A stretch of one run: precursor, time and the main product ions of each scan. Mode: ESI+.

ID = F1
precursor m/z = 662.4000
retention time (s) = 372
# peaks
(139.0754,0.146), (143.0704,0.288), (153.0912,0.073), (167.0704,0.470), (169.0860,1.000), (170.0896,0.110), (173.0595,0.155), (175.0968,0.101), (177.1122,0.581), (185.0811,0.277),
(197.1172,0.071), (229.1049,0.108), (239.1272,0.131), (241.1440,0.105), (243.1227,0.076), (255.1217,0.105), (273.1330,0.094), (371.1689,0.074)
$$$$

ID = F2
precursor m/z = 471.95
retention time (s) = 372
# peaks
(109.0650,0.043), (113.0599,0.043), (131.0704,0.041), (133.0860,1.000), (134.0891,0.075), (153.0910,0.680), (154.0943,0.083), (177.1120,0.134)
$$$$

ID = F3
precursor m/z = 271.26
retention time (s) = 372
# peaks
(153.0910,0.117), (191.1429,0.091), (209.1535,1.000), (210.1569,0.143), (237.1483,0.160), (255.1588,0.924), (256.1622,0.156)
$$$$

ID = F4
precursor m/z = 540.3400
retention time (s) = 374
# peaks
(113.0600,0.332), (133.0860,0.757), (151.1117,0.105), (153.0910,0.433), (169.1220,0.052), (177.1121,0.145), (179.1066,0.221), (195.1018,0.154), (197.1172,0.744), (198.1206,0.093),
(239.1276,0.426), (240.1313,0.086), (241.1433,1.000), (242.1466,0.160), (243.1221,0.054), (299.0612,0.081), (300.0623,0.071), (301.0589,0.106)
$$$$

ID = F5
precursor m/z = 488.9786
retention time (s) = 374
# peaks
(102.0680,0.130), (103.0757,0.044), (113.0600,0.120), (124.0808,0.067), (131.0703,0.062), (133.0859,1.000), (134.0892,0.067), (145.0858,0.109), (177.1122,0.211), (197.1171,0.062)
$$$$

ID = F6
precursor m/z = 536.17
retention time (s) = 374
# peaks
(113.0601,0.107), (133.0860,0.323), (149.0450,0.097), (167.0556,0.299), (177.1123,0.075), (195.1016,0.173), (223.0634,0.059), (239.0950,0.110), (239.1275,0.499), (281.0504,0.078),
(299.0615,1.000), (300.0620,0.274), (301.0590,0.114), (344.9760,0.214), (345.9761,0.067), (359.0280,0.124), (369.1907,0.059), (415.0363,0.102)
$$$$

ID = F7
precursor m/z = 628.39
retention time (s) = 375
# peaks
(133.0860,0.380), (151.1117,0.130), (153.0909,0.144), (169.1222,0.048), (177.0908,0.071), (177.1121,0.082), (179.1065,0.234), (195.1016,0.119), (197.0807,0.061), (197.1172,0.611),
(198.1206,0.079), (199.0963,0.175), (239.1276,0.496), (240.1311,0.091), (241.1077,0.151), (241.1431,1.000), (242.1465,0.166), (243.1227,0.135)
$$$$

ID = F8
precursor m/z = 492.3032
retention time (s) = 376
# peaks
(102.0681,0.132), (113.0601,0.199), (124.0808,0.067), (131.0704,0.058), (133.0860,1.000), (134.0893,0.061), (145.0859,0.095), (177.0909,0.059), (177.1123,0.177), (195.1017,0.189),
(222.0185,0.047), (239.1276,0.438), (248.0325,0.044)
$$$$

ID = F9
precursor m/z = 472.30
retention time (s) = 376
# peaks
(101.0600,0.042), (102.0683,0.081), (113.0600,0.140), (133.0860,1.000), (134.0894,0.054), (153.0910,0.478), (154.0943,0.079), (173.0598,0.076), (175.0757,0.103), (177.1121,0.122)
$$$$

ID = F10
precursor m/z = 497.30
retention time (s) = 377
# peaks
(113.0600,0.147), (124.0808,0.066), (131.0704,0.067), (133.0860,1.000), (134.0893,0.063), (145.0859,0.097), (153.0910,0.188), (177.1122,0.198), (179.1065,0.057), (197.1172,0.231),
(241.1433,0.245), (242.1467,0.041)
$$$$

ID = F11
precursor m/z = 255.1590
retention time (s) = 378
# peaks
(57.0707,0.064), (107.0859,0.121), (109.1016,0.239), (121.1015,0.068), (123.1171,0.287), (125.0963,0.080), (149.1326,0.126), (153.0910,0.597), (154.0944,0.066), (163.1481,0.107),
(165.1639,0.074), (167.1067,0.122), (173.1325,0.104), (191.1431,0.305), (209.1536,1.000), (210.1570,0.172), (237.1484,0.062), (255.1587,0.085)
$$$$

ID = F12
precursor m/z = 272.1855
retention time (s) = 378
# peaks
(109.1015,0.049), (123.1170,0.063), (153.0910,0.182), (191.1430,0.159), (209.1536,1.000), (210.1569,0.164), (237.1484,0.102), (255.1588,0.383), (256.1623,0.063)
$$$$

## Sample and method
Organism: Theonella swinhoei
MS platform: Q Exactive
Preparation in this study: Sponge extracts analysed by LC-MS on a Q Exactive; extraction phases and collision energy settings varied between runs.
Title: Theonella swinhoei (white chemotype)
MassIVE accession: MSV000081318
